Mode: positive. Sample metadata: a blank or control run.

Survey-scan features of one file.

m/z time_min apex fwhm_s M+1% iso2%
123.0846 21.28 1.3e4 78 - -
133.0761 21.28 1.2e4 84 - -
171.1205 21.28 1.1e4 17 - -
183.1128 21.28 1.1e4 48 - -
140.0107 21.28 9.4e3 27 - -
150.0772 21.28 8.0e3 13 - -
256.0586 21.31 1.3e4 23 - -
176.0916 21.31 1.1e4 23 - -
304.1748 21.31 1.0e4 19 - -
255.2062 21.31 9.3e3 23 - -
82.0141 21.35 1.5e4 212 - -
127.0503 21.35 1.4e4 15 - -
159.1572 21.35 1.3e4 101 - -
145.0971 21.35 1.0e4 27 - -
286.2006 21.35 8.0e3 15 - -
182.0236 21.38 3.1e4 148 - -
136.9497 21.38 1.3e4 23 - -
211.1691 21.38 1.0e4 29 - -
118.0820 21.42 1.9e4 38 - -
297.9596 21.42 1.7e4 243 - -
324.2163 21.42 1.4e4 99 - -
143.0484 21.42 1.4e4 82 - -
166.1073 21.42 1.3e4 36 - -
129.0910 21.42 1.1e4 32 - -
164.1362 21.42 1.0e4 23 - -
101.1158 21.45 1.3e4 119 - -
91.0547 21.49 2.3e4 123 - -
162.1124 21.49 1.0e4 10 - -
216.1955 21.49 9.6e3 38 - -
225.1484 21.49 8.8e3 10 - -
241.1429 21.52 1.2e4 25 - -
185.0920 21.52 1.1e4 61 - -
209.1171 21.52 1.0e4 30 - -
195.1015 21.52 1.0e4 74 - -
133.0973 21.52 9.8e3 21 - -
167.1178 21.52 9.7e3 15 - -
105.0702 21.52 9.1e3 27 - -
127.0615 21.56 3.8e4 32 - -
103.0505 21.56 1.2e4 55 - -
157.0284 21.56 1.1e4 46 - -
